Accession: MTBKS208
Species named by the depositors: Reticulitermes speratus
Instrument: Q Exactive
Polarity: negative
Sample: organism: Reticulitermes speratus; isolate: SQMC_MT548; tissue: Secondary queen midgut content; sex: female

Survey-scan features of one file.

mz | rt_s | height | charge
304.9141 | 154 | 3.1e5 | -
361.8898 | 154 | 1.9e5 | -
498.7844 | 154 | 1.7e5 | -
322.8865 | 154 | 1.2e5 | -
221.0243 | 154 | 1.2e5 | -
319.8892 | 154 | 1.1e5 | -
225.8969 | 154 | 1.1e5 | -
728.6972 | 154 | 9.4e4 | -
333.8947 | 154 | 9.0e4 | -
478.8160 | 154 | 8.0e4 | -
525.8085 | 154 | 7.8e4 | -
429.8769 | 154 | 7.4e4 | -
351.8677 | 154 | 7.2e4 | -
233.9303 | 154 | 7.0e4 | -
703.6366 | 154 | 6.8e4 | -
348.8700 | 154 | 6.4e4 | -
505.8011 | 154 | 6.4e4 | -
445.8505 | 154 | 6.3e4 | -
494.7899 | 154 | 6.1e4 | -
482.8110 | 154 | 6.1e4 | -
339.8378 | 154 | 5.8e4 | -
449.8458 | 154 | 5.7e4 | -
236.9292 | 154 | 5.4e4 | -
359.8709 | 154 | 4.9e4 | -
379.9355 | 154 | 4.4e4 | -
353.8636 | 154 | 4.4e4 | -
307.8559 | 156 | 2.6e5 | -
320.8860 | 156 | 2.0e5 | -
336.8584 | 156 | 1.9e5 | 1
365.8835 | 156 | 1.8e5 | -
349.8672 | 156 | 1.5e5 | -
250.9795 | 156 | 1.0e5 | -
221.9463 | 156 | 7.2e4 | -
335.8616 | 156 | 6.9e4 | -
437.8138 | 156 | 5.4e4 | -
521.7732 | 156 | 5.0e4 | -
472.8340 | 156 | 4.8e4 | -
611.7176 | 156 | 4.6e4 | -
395.8638 | 156 | 4.3e4 | -
222.9842 | 158 | 9.5e4 | -
295.9050 | 158 | 7.6e4 | -
488.8274 | 158 | 4.6e4 | -
227.8940 | 158 | 4.6e4 | -
233.1543 | 160 | 5.4e5 | 1
407.8612 | 160 | 5.3e4 | -
420.8407 | 163 | 1.3e5 | -
319.9054 | 165 | 7.3e4 | -
387.8928 | 165 | 5.8e4 | -
359.8981 | 165 | 4.1e4 | -
323.9000 | 167 | 1.7e5 | -
391.8873 | 167 | 1.2e5 | -
420.2500 | 169 | 1.1e5 | 1
374.2445 | 169 | 7.6e4 | -
363.8926 | 169 | 7.0e4 | -
371.9006 | 169 | 6.0e4 | -
606.0736 | 170 | 1.2e5 | -
336.8584 | 174 | 5.0e5 | 1
307.8558 | 174 | 3.6e5 | -
320.8860 | 174 | 2.6e5 | -
270.9708 | 174 | 2.1e5 | -
349.8668 | 174 | 2.0e5 | 1
278.9024 | 174 | 1.7e5 | -
472.8330 | 174 | 1.1e5 | -
375.8430 | 174 | 1.1e5 | -
466.8157 | 174 | 1.0e5 | -
335.8617 | 174 | 9.3e4 | -
388.8741 | 174 | 8.5e4 | -
404.8457 | 174 | 8.1e4 | -
521.7735 | 174 | 7.4e4 | -
498.7830 | 174 | 6.3e4 | -
443.8300 | 174 | 6.1e4 | -
437.8133 | 174 | 5.3e4 | -
291.0285 | 174 | 5.3e4 | -
469.8295 | 174 | 5.0e4 | -
566.7710 | 174 | 4.8e4 | -
488.8068 | 174 | 4.7e4 | -
328.8846 | 174 | 4.5e4 | -
417.8547 | 174 | 4.4e4 | -
355.0284 | 177 | 4.7e4 | -
250.1447 | 181 | 7.6e4 | -
334.9392 | 185 | 8.2e4 | -
336.8584 | 191 | 4.2e5 | -
472.8332 | 191 | 1.1e5 | -
335.8616 | 191 | 8.0e4 | -
521.7733 | 191 | 7.4e4 | -
466.8157 | 191 | 7.4e4 | -
534.8030 | 191 | 7.3e4 | -
404.8463 | 191 | 6.7e4 | -
498.7835 | 191 | 6.6e4 | -
424.8320 | 191 | 5.3e4 | -
305.8604 | 191 | 5.0e4 | -
378.9074 | 193 | 4.2e4 | -
323.0283 | 197 | 4.7e4 | -
258.9518 | 204 | 5.3e4 | -
266.9519 | 206 | 9.8e4 | -
336.8585 | 209 | 2.6e5 | -
307.8559 | 209 | 2.4e5 | -
362.9338 | 209 | 8.7e4 | -
472.8330 | 209 | 7.8e4 | 1
521.7731 | 209 | 7.3e4 | -
404.8462 | 209 | 6.2e4 | -
466.8157 | 209 | 5.1e4 | -
334.8636 | 209 | 4.6e4 | -
534.8033 | 209 | 4.6e4 | -
366.9113 | 211 | 7.7e4 | -
293.1759 | 213 | 3.7e5 | 1
361.1633 | 213 | 5.5e4 | -
409.1441 | 213 | 5.4e4 | -
236.1050 | 213 | 4.5e4 | -
242.9755 | 225 | 4.4e4 | -
336.8584 | 226 | 1.3e5 | -
440.9108 | 226 | 7.6e4 | -
338.8585 | 244 | 8.7e4 | -
466.8154 | 244 | 6.0e4 | -
505.8004 | 244 | 4.3e4 | -
324.9081 | 244 | 4.1e4 | -
336.8584 | 246 | 2.2e5 | -
472.8328 | 246 | 7.9e4 | -
335.8615 | 246 | 7.9e4 | -
521.7731 | 246 | 6.1e4 | -
534.8026 | 246 | 5.0e4 | -
336.8583 | 260 | 1.5e5 | -
257.9541 | 262 | 6.6e4 | -
272.9672 | 262 | 5.7e4 | -
224.9647 | 262 | 4.2e4 | -
336.8585 | 278 | 2.8e5 | 1
278.9024 | 278 | 1.8e5 | -
346.8897 | 278 | 1.3e5 | -
466.8157 | 278 | 6.6e4 | -
404.8458 | 278 | 6.0e4 | -
521.7731 | 278 | 5.9e4 | -
443.8302 | 278 | 5.7e4 | -
424.8322 | 278 | 5.5e4 | -
534.8032 | 278 | 5.1e4 | -
328.8848 | 278 | 4.4e4 | -
408.8597 | 278 | 4.1e4 | -
336.8584 | 294 | 1.7e5 | -
472.8331 | 294 | 7.9e4 | -
335.8617 | 294 | 6.3e4 | -
521.7733 | 294 | 5.2e4 | -
404.8459 | 294 | 5.1e4 | -
466.8152 | 296 | 4.5e4 | -
293.1793 | 299 | 4.4e4 | -
280.9405 | 319 | 5.7e4 | -
336.8584 | 328 | 2.8e5 | -
472.8331 | 328 | 7.3e4 | 1
466.8152 | 328 | 6.5e4 | -
521.7729 | 328 | 5.9e4 | -
404.8461 | 328 | 5.3e4 | -
424.8321 | 328 | 5.1e4 | -
534.8034 | 328 | 4.2e4 | -
324.9079 | 330 | 5.5e4 | -
336.8586 | 347 | 2.0e5 | -
472.8337 | 347 | 6.0e4 | -
521.7734 | 347 | 4.7e4 | -
466.8151 | 347 | 4.5e4 | -
534.8038 | 347 | 4.4e4 | -
505.7999 | 347 | 4.3e4 | -
294.9464 | 353 | 1.2e5 | -
395.1051 | 364 | 1.3e5 | -
349.1089 | 364 | 1.1e5 | -
427.1216 | 364 | 9.4e4 | -
467.1134 | 364 | 6.5e4 | -
323.1060 | 364 | 5.6e4 | -
470.1265 | 364 | 5.4e4 | -
463.0923 | 364 | 5.2e4 | -
265.1474 | 365 | 7.3e6 | 1
256.9549 | 365 | 1.4e6 | -
333.1351 | 365 | 5.4e5 | 1
411.0773 | 365 | 1.7e5 | -
350.1249 | 365 | 1.7e5 | 1
399.1267 | 365 | 1.1e5 | -
553.2838 | 365 | 1.0e5 | -
479.0649 | 365 | 7.1e4 | -
401.1221 | 365 | 6.9e4 | -
385.1066 | 365 | 6.0e4 | -
456.0748 | 365 | 5.0e4 | -
258.9590 | 365 | 4.2e4 | -
254.9564 | 367 | 1.8e5 | -
336.8583 | 367 | 1.1e5 | -
253.9600 | 367 | 6.1e4 | -
335.8616 | 367 | 5.6e4 | -
413.0777 | 367 | 4.6e4 | -
327.8770 | 369 | 5.4e4 | -
297.1527 | 374 | 2.6e5 | 1
254.9755 | 376 | 5.5e4 | -
297.1528 | 398 | 1.8e5 | -
288.9269 | 401 | 4.5e4 | -
308.9351 | 431 | 7.3e4 | -
336.9304 | 448 | 5.0e4 | -
298.9235 | 448 | 4.2e4 | -
391.2851 | 456 | 1.8e5 | 1
437.2901 | 456 | 8.4e4 | 1
459.2722 | 456 | 4.5e4 | -
309.1740 | 464 | 1.7e5 | 1
311.1685 | 479 | 9.9e5 | 1
379.1556 | 479 | 9.1e4 | 1
311.1685 | 513 | 5.3e5 | 1
353.1999 | 513 | 9.1e4 | -
379.1557 | 513 | 4.5e4 | -
